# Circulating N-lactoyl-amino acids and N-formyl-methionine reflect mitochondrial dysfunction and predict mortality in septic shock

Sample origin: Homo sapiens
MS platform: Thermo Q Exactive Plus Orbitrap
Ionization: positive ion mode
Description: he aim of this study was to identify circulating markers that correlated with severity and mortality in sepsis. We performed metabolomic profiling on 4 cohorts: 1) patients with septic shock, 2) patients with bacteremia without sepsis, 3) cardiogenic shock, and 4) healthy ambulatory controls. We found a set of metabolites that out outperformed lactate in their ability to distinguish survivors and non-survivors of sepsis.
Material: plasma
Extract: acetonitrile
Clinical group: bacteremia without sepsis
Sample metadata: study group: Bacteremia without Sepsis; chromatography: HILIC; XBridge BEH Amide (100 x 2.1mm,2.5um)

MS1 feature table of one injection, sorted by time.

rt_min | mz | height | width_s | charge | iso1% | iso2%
1.58 | 718.536 | 3.2e5 | 5 | - | - | -
1.58 | 720.588 | 2.4e5 | 7 | - | - | -
1.58 | 90.091 | 2.3e5 | 30 | - | - | -
1.58 | 720.552 | 2.3e5 | 6 | - | - | -
1.58 | 194.139 | 1.9e5 | 5 | - | - | -
1.58 | 87.621 | 1.6e5 | 7 | - | - | -
1.58 | 81.617 | 1.2e5 | 6 | - | - | -
1.60 | 159.102 | 4.6e5 | 5 | - | - | -
1.60 | 716.522 | 3.8e5 | 6 | 1 | 52 | -
1.60 | 84.505 | 2.8e5 | 6 | - | - | -
1.60 | 84.618 | 1.9e5 | 9 | - | - | -
1.60 | 87.622 | 1.7e5 | 7 | - | - | -
1.62 | 673.528 | 9.3e5 | 3 | 1 | 49 | -
1.62 | 77.949 | 9.3e5 | 3 | - | - | -
1.62 | 727.574 | 8.7e5 | 3 | - | - | -
1.62 | 428.374 | 8.0e5 | 5 | 1 | 23 | -
1.62 | 904.590 | 7.9e5 | 5 | 1 | 64 | -
1.62 | 151.099 | 7.9e5 | 5 | - | - | -
1.62 | 783.634 | 7.2e5 | 5 | 1 | 50 | -
1.62 | 774.563 | 7.0e5 | 5 | 1 | 57 | -
1.62 | 398.326 | 7.0e5 | 3 | - | - | -
1.62 | 627.535 | 4.8e5 | 5 | - | - | -
1.62 | 78.285 | 4.7e5 | 5 | - | - | -
1.62 | 717.589 | 4.5e5 | 5 | - | - | -
1.62 | 647.512 | 3.8e5 | 3 | - | - | -
1.62 | 78.061 | 3.4e5 | 3 | - | - | -
1.62 | 799.668 | 3.3e5 | 7 | 1 | 46 | -
1.62 | 715.575 | 3.0e5 | 3 | - | - | -
1.62 | 506.361 | 2.8e5 | 7 | - | - | -
1.62 | 75.059 | 2.6e5 | 3 | - | - | -
1.62 | 807.635 | 2.5e5 | 3 | - | - | -
1.62 | 221.092 | 2.1e5 | 5 | - | - | -
1.62 | 842.635 | 2.0e5 | 16 | - | - | -
1.62 | 167.107 | 1.9e5 | 5 | - | - | -
1.62 | 887.564 | 1.7e5 | 5 | - | - | -
1.62 | 90.183 | 1.6e5 | 5 | - | - | -
1.62 | 165.112 | 1.4e5 | 5 | - | - | -
1.62 | 868.653 | 1.2e5 | 12 | - | - | -
1.62 | 75.170 | 1.1e5 | 5 | - | - | -
1.62 | 190.143 | 9.6e4 | 5 | - | - | -
1.64 | 816.620 | 7.7e5 | 10 | 1 | 55 | -
1.64 | 550.386 | 6.2e5 | 5 | - | - | -
1.64 | 372.311 | 5.0e5 | 5 | - | - | -
1.64 | 818.636 | 4.2e5 | 7 | 1 | 47 | -
1.64 | 572.371 | 3.2e5 | 3 | - | - | -
1.64 | 482.294 | 2.5e5 | 5 | - | - | -
1.64 | 157.083 | 2.3e5 | 11 | - | - | -
1.64 | 152.128 | 2.0e5 | 8 | - | - | -
1.64 | 844.653 | 2.0e5 | 26 | 1 | 71 | -
1.64 | 538.385 | 1.9e5 | 5 | - | - | -
1.64 | 201.160 | 1.2e5 | 8 | - | - | -
1.66 | 548.372 | 5.0e5 | 8 | 1 | 32 | -
1.66 | 358.295 | 4.6e5 | 6 | - | - | -
1.66 | 100.076 | 4.1e5 | 6 | - | - | -
1.66 | 582.423 | 3.9e5 | 6 | - | - | -
1.66 | 465.286 | 1.0e5 | 8 | - | - | -
1.66 | 365.232 | 9.6e4 | 12 | - | - | -
1.66 | 119.086 | 7.7e4 | 7 | - | - | -
1.68 | 368.279 | 7.0e5 | 4 | - | - | -
1.68 | 98.984 | 6.0e5 | 8 | - | - | -
1.68 | 356.279 | 4.9e5 | 6 | - | - | -
1.68 | 179.128 | 4.1e5 | 14 | - | - | -
1.68 | 86.096 | 3.2e5 | 23 | - | - | -
1.68 | 580.409 | 3.0e5 | 6 | - | - | -
1.68 | 566.322 | 2.5e5 | 6 | - | - | -
1.68 | 104.106 | 1.9e5 | 7 | - | - | -
1.68 | 562.327 | 9.0e4 | 8 | - | - | -
1.68 | 199.180 | 7.8e4 | 105 | - | - | -
1.70 | 508.340 | 6.0e5 | 5 | - | - | -
1.70 | 534.295 | 5.2e5 | 6 | - | - | -
1.70 | 124.083 | 5.0e5 | 6 | - | - | -
1.70 | 780.456 | 3.7e5 | 6 | - | - | -
1.70 | 528.309 | 3.1e5 | 4 | - | - | -
1.70 | 504.344 | 1.6e5 | 6 | - | - | -
1.70 | 579.395 | 1.4e5 | 4 | - | - | -
1.70 | 124.334 | 1.3e5 | 4 | - | - | -
1.70 | 93.021 | 7.1e4 | 9 | - | - | -
1.71 | 342.264 | 7.6e5 | 5 | - | - | -
1.71 | 416.316 | 3.2e5 | 5 | - | - | -
1.71 | 407.136 | 2.6e5 | 5 | - | - | -
1.71 | 989.655 | 2.4e5 | 5 | - | - | -
1.71 | 500.276 | 1.1e5 | 6 | - | - | -
1.71 | 145.170 | 3.9e4 | 23 | - | - | -
1.73 | 72.081 | 3.8e5 | 34 | - | - | -
1.73 | 330.264 | 1.3e5 | 4 | - | - | -
1.73 | 340.248 | 9.8e4 | 5 | - | - | -
1.73 | 504.308 | 9.8e4 | 6 | - | - | -
1.73 | 132.102 | 6.3e4 | 9 | - | - | -
1.73 | 132.044 | 5.6e4 | 16 | - | - | -
1.75 | 81.045 | 1.3e5 | 73 | - | - | -
1.75 | 184.060 | 8.9e4 | 5 | - | - | -
1.77 | 175.087 | 6.7e5 | 28 | 1 | 12 | -
1.77 | 157.076 | 1.6e5 | 12 | - | - | -
1.77 | 201.044 | 9.7e4 | 6 | - | - | -
1.77 | 452.277 | 7.5e4 | 6 | - | - | -
1.77 | 195.113 | 5.3e4 | 6 | - | - | -
1.77 | 269.043 | 5.2e4 | 5 | - | - | -
1.77 | 139.087 | 4.9e4 | 19 | - | - | -
1.77 | 201.110 | 2.7e4 | 5 | - | - | -
1.79 | 315.134 | 9.9e4 | 56 | - | - | -
1.79 | 369.352 | 8.3e4 | 11 | - | - | -
1.79 | 540.366 | 6.5e4 | 12 | - | - | -
1.79 | 161.117 | 4.5e4 | 6 | - | - | -
1.81 | 146.980 | 2.8e5 | 21 | - | - | -
1.81 | 464.283 | 2.4e5 | 7 | - | - | -
1.81 | 145.076 | 2.2e5 | 13 | - | - | -
1.81 | 725.557 | 1.3e5 | 17 | 1 | 40 | -
1.81 | 175.034 | 1.1e5 | 12 | - | - | -
1.81 | 482.295 | 9.9e4 | 10 | - | - | -
1.81 | 128.107 | 8.8e4 | 14 | - | - | -
1.81 | 77.949 | 8.0e4 | 7 | - | - | -
1.81 | 336.063 | 7.2e4 | 13 | - | - | -
1.81 | 170.071 | 6.7e4 | 19 | - | - | -
1.81 | 647.512 | 6.5e4 | 5 | - | - | -
1.81 | 674.531 | 5.8e4 | 8 | - | - | -
1.81 | 628.537 | 5.0e4 | 7 | - | - | -
1.81 | 417.227 | 4.4e4 | 7 | - | - | -
1.81 | 585.374 | 4.2e4 | 7 | - | - | -
1.81 | 78.061 | 4.0e4 | 5 | - | - | -
1.81 | 107.967 | 3.6e4 | 8 | - | - | -
1.81 | 109.101 | 3.5e4 | 7 | - | - | -
1.83 | 199.144 | 4.3e5 | 7 | - | - | -
1.83 | 86.060 | 2.1e5 | 13 | - | - | -
1.83 | 141.102 | 2.1e5 | 8 | - | - | -
1.83 | 902.816 | 1.9e5 | 30 | - | - | -
1.83 | 181.072 | 1.4e5 | 8 | - | - | -
1.83 | 187.144 | 1.3e5 | 10 | - | - | -
1.83 | 372.311 | 1.0e5 | 10 | - | - | -
1.83 | 230.085 | 9.3e4 | 7 | - | - | -
1.83 | 501.307 | 8.4e4 | 5 | - | - | -
1.83 | 102.055 | 8.2e4 | 13 | - | - | -
1.83 | 144.102 | 7.3e4 | 12 | - | - | -
1.83 | 330.246 | 6.2e4 | 8 | - | - | -
1.83 | 149.014 | 6.2e4 | 16 | - | - | -
1.83 | 926.814 | 5.9e4 | 21 | - | - | -
1.83 | 442.160 | 5.6e4 | 12 | - | - | -
1.83 | 924.799 | 4.7e4 | 19 | 1 | 76 | -
1.83 | 122.058 | 4.7e4 | 7 | - | - | -
1.83 | 605.237 | 4.5e4 | 11 | - | - | -
1.83 | 202.994 | 4.5e4 | 48 | - | - | -
1.83 | 396.311 | 4.5e4 | 5 | - | - | -
1.83 | 82.065 | 4.4e4 | 10 | - | - | -
1.83 | 172.087 | 4.3e4 | 18 | - | - | -
1.83 | 641.308 | 3.6e4 | 6 | - | - | -
1.83 | 87.092 | 3.2e4 | 7 | - | - | -
1.83 | 522.289 | 3.2e4 | 11 | - | - | -
1.83 | 547.219 | 2.8e4 | 6 | - | - | -
1.85 | 100.072 | 5.6e5 | 7 | - | - | -
1.85 | 370.295 | 3.6e5 | 10 | - | - | -
1.85 | 100.079 | 3.3e5 | 10 | - | - | -
1.85 | 874.785 | 2.7e5 | 36 | - | - | -
1.85 | 100.081 | 1.8e5 | 8 | - | - | -
1.85 | 100.109 | 1.7e5 | 8 | - | - | -
1.85 | 192.160 | 1.3e5 | 11 | - | - | -
1.85 | 100.042 | 9.2e4 | 11 | - | - | -
1.85 | 100.088 | 9.1e4 | 4 | - | - | -
1.85 | 100.083 | 8.7e4 | 5 | - | - | -
1.85 | 380.361 | 5.8e4 | 6 | - | - | -
1.85 | 349.139 | 4.8e4 | 7 | - | - | -
1.85 | 575.373 | 4.5e4 | 6 | - | - | -
1.85 | 796.523 | 4.0e4 | 16 | - | - | -
1.85 | 118.069 | 3.9e4 | 10 | - | - | -
1.85 | 112.076 | 3.5e4 | 10 | - | - | -
1.85 | 751.572 | 2.8e4 | 6 | - | - | -
1.87 | 900.800 | 1.8e5 | 24 | 1 | 74 | -
1.87 | 126.012 | 1.3e5 | 16 | - | - | -
1.87 | 904.830 | 1.2e5 | 32 | - | - | -
1.87 | 478.196 | 8.6e4 | 29 | - | - | -
1.87 | 246.068 | 7.4e4 | 15 | - | - | -
1.87 | 267.052 | 5.6e4 | 10 | - | - | -
1.87 | 138.074 | 5.5e4 | 29 | - | - | -
1.87 | 913.795 | 4.9e4 | 17 | - | - | -
1.87 | 97.076 | 4.5e4 | 36 | - | - | -
1.87 | 181.097 | 3.9e4 | 7 | - | - | -
1.87 | 348.019 | 3.7e4 | 8 | - | - | -
1.87 | 110.071 | 3.4e4 | 7 | - | - | -
1.89 | 480.345 | 4.7e5 | 27 | 1 | 29 | -
1.89 | 512.335 | 1.7e5 | 10 | 1 | 41 | -
1.89 | 872.770 | 1.2e5 | 29 | 1 | 67 | -
1.89 | 848.770 | 1.2e5 | 29 | - | - | -
1.89 | 462.201 | 8.4e4 | 30 | - | - | -
1.89 | 850.782 | 5.8e4 | 35 | - | - | -
1.89 | 572.370 | 5.2e4 | 27 | - | - | -
1.89 | 928.830 | 5.0e4 | 21 | - | - | -
1.89 | 115.050 | 4.6e4 | 24 | - | - | -
1.89 | 304.264 | 3.9e4 | 19 | - | - | -
1.89 | 357.282 | 3.6e4 | 23 | - | - | -
1.89 | 175.090 | 2.8e4 | 5 | - | - | -
1.91 | 207.059 | 8.0e5 | 17 | 1 | 12 | 5
1.91 | 114.091 | 6.5e5 | 7 | - | - | -
1.91 | 178.090 | 3.0e5 | 13 | - | - | -
1.91 | 876.800 | 2.7e5 | 34 | 1 | 53 | -
1.91 | 915.812 | 8.2e4 | 27 | 1 | 66 | -
1.91 | 225.069 | 8.0e4 | 16 | - | - | -
1.91 | 898.785 | 7.8e4 | 14 | 1 | 66 | -
1.91 | 917.825 | 6.6e4 | 21 | - | - | -
1.91 | 155.107 | 5.6e4 | 11 | - | - | -
1.91 | 294.089 | 5.4e4 | 19 | - | - | -
1.91 | 138.091 | 3.9e4 | 7 | - | - | -
1.91 | 369.283 | 3.7e4 | 10 | - | - | -
1.91 | 162.009 | 3.0e4 | 5 | - | - | -
1.91 | 279.102 | 2.9e4 | 11 | - | - | -
1.93 | 157.975 | 1.1e5 | 52 | - | - | -
1.93 | 116.107 | 7.8e4 | 28 | - | - | -
1.93 | 522.223 | 6.9e4 | 17 | - | - | -
1.93 | 172.097 | 4.8e4 | 44 | - | - | -
1.93 | 162.058 | 4.2e4 | 7 | - | - | -
1.93 | 408.140 | 3.6e4 | 16 | - | - | -
1.93 | 615.245 | 3.1e4 | 13 | - | - | -
1.96 | 118.086 | 7.9e5 | 17 | - | - | -
1.96 | 344.228 | 6.5e5 | 16 | 1 | 17 | -
1.96 | 195.123 | 5.8e5 | 13 | 1 | 8 | -
1.96 | 388.254 | 5.4e5 | 17 | 1 | 23 | -
1.96 | 104.107 | 2.8e5 | 6 | - | - | -
1.96 | 226.180 | 2.4e5 | 23 | - | - | -
1.96 | 173.071 | 2.1e5 | 29 | - | - | -
1.96 | 123.055 | 2.1e5 | 12 | - | - | -
1.96 | 875.788 | 1.7e5 | 35 | - | - | -
1.96 | 256.175 | 1.7e5 | 13 | - | - | -
1.96 | 903.820 | 1.5e5 | 27 | - | - | -
1.96 | 283.175 | 1.4e5 | 13 | - | - | -
1.96 | 327.201 | 7.5e4 | 16 | - | - | -
1.96 | 284.207 | 7.3e4 | 12 | - | - | -
1.96 | 567.325 | 7.2e4 | 10 | - | - | -
1.96 | 849.773 | 7.0e4 | 25 | - | - | -
1.96 | 382.200 | 6.0e4 | 41 | - | - | -
1.96 | 303.123 | 5.7e4 | 13 | - | - | -
1.96 | 149.071 | 5.5e4 | 22 | - | - | -
1.96 | 223.054 | 5.5e4 | 18 | - | - | -
1.96 | 582.296 | 5.4e4 | 13 | - | - | -
1.96 | 590.323 | 5.2e4 | 9 | - | - | -
1.96 | 200.005 | 4.8e4 | 47 | - | - | -
1.96 | 207.076 | 4.7e4 | 10 | - | - | -
1.96 | 603.298 | 4.4e4 | 12 | - | - | -
1.96 | 362.151 | 3.6e4 | 12 | - | - | -
1.98 | 239.149 | 4.3e5 | 13 | 1 | 11 | -
1.98 | 300.202 | 3.0e5 | 16 | 1 | 14 | -
1.98 | 432.280 | 2.6e5 | 18 | - | - | -
1.98 | 562.327 | 1.3e5 | 12 | 1 | 32 | -
1.98 | 240.180 | 1.1e5 | 11 | - | - | -
1.98 | 227.175 | 1.0e5 | 15 | - | - | -
1.98 | 184.170 | 8.7e4 | 9 | - | - | -
1.98 | 161.018 | 6.7e4 | 12 | - | - | -
1.98 | 230.140 | 6.2e4 | 87 | - | - | -
1.98 | 296.135 | 5.8e4 | 15 | - | - | -
1.98 | 212.149 | 5.3e4 | 10 | - | - | -
1.98 | 598.266 | 4.4e4 | 28 | - | - | -
1.98 | 833.650 | 4.3e4 | 15 | - | - | -
1.98 | 824.554 | 3.5e4 | 6 | - | - | -
1.98 | 216.069 | 3.3e4 | 11 | - | - | -
1.98 | 801.678 | 3.0e4 | 17 | - | - | -
1.98 | 561.315 | 2.9e4 | 6 | - | - | -
2.00 | 133.086 | 6.2e4 | 11 | - | - | -
2.00 | 159.970 | 4.9e4 | 47 | - | - | -
2.00 | 409.134 | 4.5e4 | 21 | - | - | -
2.00 | 162.076 | 4.0e4 | 17 | - | - | -
2.00 | 96.044 | 3.6e4 | 21 | - | - | -
2.02 | 199.001 | 6.1e5 | 55 | - | - | -
2.02 | 158.060 | 1.4e5 | 36 | - | - | -
2.02 | 230.186 | 1.1e5 | 13 | - | - | -
2.02 | 89.060 | 8.4e4 | 13 | - | - | -
2.02 | 488.984 | 6.2e4 | 9 | - | - | -
2.02 | 206.067 | 5.5e4 | 86 | - | - | -
2.02 | 536.296 | 5.0e4 | 10 | - | - | -
2.02 | 384.223 | 4.5e4 | 16 | - | - | -
2.02 | 142.086 | 4.5e4 | 22 | - | - | -
2.02 | 313.154 | 4.1e4 | 22 | - | - | -
2.02 | 428.249 | 4.1e4 | 13 | - | - | -
2.02 | 186.125 | 3.9e4 | 9 | - | - | -
2.02 | 301.118 | 3.8e4 | 43 | - | - | -
2.02 | 547.036 | 3.5e4 | 5 | - | - | -
2.02 | 176.139 | 3.3e4 | 15 | - | - | -
2.04 | 118.086 | 7.8e5 | 7 | - | - | -
2.04 | 151.097 | 6.6e5 | 12 | 1 | 5 | -
2.04 | 261.065 | 1.5e5 | 35 | - | - | -
2.04 | 476.306 | 1.4e5 | 19 | 1 | 25 | -
2.04 | 196.154 | 1.2e5 | 11 | - | - | -
2.04 | 337.142 | 1.0e5 | 45 | - | - | -
2.04 | 143.118 | 7.7e4 | 13 | - | - | -
2.04 | 878.810 | 6.2e4 | 34 | - | - | -
2.04 | 317.150 | 6.1e4 | 48 | - | - | -
2.04 | 433.283 | 6.0e4 | 16 | - | - | -
2.04 | 504.344 | 4.8e4 | 27 | - | - | -
2.04 | 495.970 | 4.8e4 | 10 | - | - | -
2.04 | 490.982 | 3.4e4 | 9 | - | - | -
2.04 | 927.817 | 3.4e4 | 6 | - | - | -
2.04 | 172.152 | 2.9e4 | 70 | - | - | -
2.06 | 212.118 | 8.2e5 | 21 | 1 | 15 | -
2.06 | 126.091 | 3.6e5 | 13 | - | - | -
2.06 | 244.191 | 2.8e5 | 24 | 1 | 14 | -
2.06 | 168.123 | 1.7e5 | 11 | - | - | -
2.06 | 125.107 | 1.5e5 | 13 | - | - | -
2.06 | 627.534 | 1.2e5 | 9 | 1 | 45 | -
2.06 | 258.066 | 1.2e5 | 15 | - | - | -
2.06 | 207.110 | 1.1e5 | 11 | - | - | -
2.06 | 147.055 | 9.1e4 | 35 | - | - | -
2.06 | 148.039 | 8.5e4 | 30 | - | - | -
2.06 | 887.563 | 5.8e4 | 6 | - | - | -
2.06 | 323.170 | 5.6e4 | 10 | - | - | -
2.06 | 165.066 | 5.3e4 | 13 | - | - | -
2.06 | 260.059 | 5.3e4 | 15 | - | - | -
2.06 | 298.097 | 5.1e4 | 15 | - | - | -
2.06 | 438.297 | 4.0e4 | 29 | - | - | -
2.06 | 171.113 | 3.8e4 | 11 | - | - | -
2.06 | 647.512 | 3.8e4 | 6 | - | - | -
2.06 | 199.108 | 3.6e4 | 27 | - | - | -
2.06 | 889.795 | 3.2e4 | 15 | - | - | -
2.06 | 930.844 | 3.0e4 | 10 | - | - | -
2.08 | 243.055 | 8.6e5 | 38 | - | - | -
2.08 | 658.287 | 2.3e5 | 29 | 1 | 40 | -
2.08 | 904.590 | 2.0e5 | 9 | 1 | 50 | 27
2.08 | 243.182 | 1.6e5 | 13 | - | - | -
2.08 | 780.455 | 1.3e5 | 15 | - | - | -
2.08 | 429.073 | 9.7e4 | 24 | - | - | -
2.08 | 289.248 | 8.3e4 | 23 | - | - | -
2.08 | 230.084 | 8.2e4 | 15 | - | - | -
2.08 | 905.834 | 6.9e4 | 32 | - | - | -
2.08 | 129.052 | 6.3e4 | 11 | - | - | -
2.08 | 345.283 | 4.8e4 | 23 | - | - | -
2.08 | 79.021 | 4.2e4 | 9 | - | - | -
2.08 | 502.327 | 4.0e4 | 16 | - | - | -
2.08 | 338.163 | 3.9e4 | 40 | - | - | -
2.08 | 367.196 | 3.1e4 | 11 | - | - | -
2.08 | 564.358 | 2.9e4 | 8 | - | - | -
2.10 | 333.144 | 1.4e5 | 19 | - | - | -
2.10 | 173.128 | 1.3e5 | 15 | - | - | -
2.10 | 126.895 | 9.3e4 | 18 | - | - | -
2.10 | 279.159 | 6.1e4 | 55 | - | - | -
2.10 | 876.558 | 5.4e4 | 6 | - | - | -
2.10 | 245.050 | 4.7e4 | 27 | - | - | -
2.10 | 710.237 | 3.1e4 | 8 | - | - | -
2.10 | 330.246 | 2.8e4 | 9 | - | - | -
2.12 | 116.071 | 5.8e5 | 4 | - | - | -
2.12 | 227.139 | 5.0e4 | 17 | - | - | -
2.12 | 302.244 | 4.9e4 | 21 | - | - | -
2.12 | 409.199 | 4.7e4 | 24 | - | - | -
2.12 | 71.072 | 3.1e4 | 16 | - | - | -
2.12 | 109.101 | 2.6e4 | 13 | - | - | -
2.14 | 124.897 | 8.7e4 | 17 | - | - | -
2.14 | 622.228 | 7.9e4 | 18 | - | - | -
2.14 | 244.058 | 7.8e4 | 38 | - | - | -
2.14 | 92.037 | 7.5e4 | 29 | - | - | -
2.14 | 880.590 | 6.4e4 | 11 | - | - | -
2.14 | 159.113 | 5.8e4 | 18 | - | - | -
2.14 | 496.410 | 5.3e4 | 24 | - | - | -
2.14 | 227.183 | 4.1e4 | 11 | - | - | -
2.14 | 603.535 | 4.0e4 | 6 | - | - | -
2.14 | 524.275 | 3.2e4 | 11 | - | - | -
2.16 | 80.049 | 4.5e5 | 13 | - | - | -
2.16 | 271.242 | 7.0e4 | 23 | - | - | -
2.16 | 187.126 | 4.6e4 | 76 | - | - | -
2.18 | 250.093 | 9.3e4 | 15 | - | - | -
2.18 | 123.047 | 8.6e4 | 8 | - | - | -
2.18 | 98.060 | 7.2e4 | 21 | - | - | -
2.18 | 430.065 | 6.0e4 | 18 | - | - | -
2.18 | 150.055 | 4.2e4 | 20 | - | - | -
2.18 | 217.107 | 4.0e4 | 25 | - | - | -
2.18 | 266.105 | 3.3e4 | 22 | - | - | -
2.18 | 145.170 | 2.6e4 | 13 | - | - | -
2.20 | 428.069 | 5.2e5 | 23 | - | - | -
2.20 | 104.071 | 3.2e5 | 12 | - | - | -
2.20 | 620.229 | 7.4e4 | 21 | - | - | -
2.20 | 99.044 | 6.0e4 | 11 | - | - | -
2.20 | 352.165 | 3.5e4 | 11 | - | - | -
2.20 | 87.092 | 2.7e4 | 6 | - | - | -
2.20 | 601.283 | 2.7e4 | 19 | - | - | -
2.22 | 570.356 | 2.4e5 | 29 | - | - | -
2.22 | 205.086 | 7.8e4 | 92 | - | - | -
2.22 | 384.079 | 6.9e4 | 21 | - | - | -
2.22 | 509.344 | 4.8e4 | 22 | - | - | -
2.22 | 590.322 | 4.5e4 | 7 | - | - | -
2.22 | 496.431 | 3.7e4 | 7 | - | - | -
2.22 | 288.192 | 3.3e4 | 22 | - | - | -
2.22 | 496.238 | 3.2e4 | 8 | - | - | -
2.22 | 167.074 | 2.7e4 | 8 | - | - | -
2.24 | 130.159 | 5.6e5 | 17 | 1 | 8 | -
2.24 | 566.321 | 2.0e5 | 30 | - | - | -
2.24 | 497.381 | 1.5e5 | 28 | - | - | -
2.24 | 98.984 | 1.4e5 | 19 | - | - | -
2.24 | 164.074 | 1.4e5 | 12 | - | - | -
2.24 | 574.317 | 1.1e5 | 26 | - | - | -
2.24 | 548.370 | 8.8e4 | 17 | 1 | 43 | -
2.24 | 496.399 | 8.4e4 | 26 | - | - | -
2.24 | 495.963 | 7.6e4 | 28 | - | - | -
2.24 | 343.267 | 7.3e4 | 28 | - | - | -
2.24 | 340.248 | 6.8e4 | 29 | - | - | -
2.24 | 484.330 | 4.5e4 | 26 | - | - | -
2.24 | 408.179 | 3.8e4 | 24 | - | - | -
2.24 | 538.386 | 3.7e4 | 10 | - | - | -
2.24 | 124.334 | 3.5e4 | 22 | - | - | -
2.24 | 316.239 | 3.2e4 | 16 | - | - | -
2.24 | 282.279 | 3.1e4 | 9 | - | - | -
2.24 | 150.027 | 3.0e4 | 5 | - | - | -
2.24 | 529.312 | 3.0e4 | 15 | - | - | -
2.24 | 185.077 | 2.9e4 | 11 | - | - | -
2.26 | 510.355 | 8.3e5 | 32 | 1 | 31 | 5
2.26 | 499.348 | 4.6e5 | 28 | - | - | -
2.26 | 582.423 | 1.9e5 | 11 | 1 | 39 | -
2.26 | 169.097 | 1.8e5 | 20 | - | - | -
2.26 | 166.086 | 8.0e4 | 13 | - | - | -
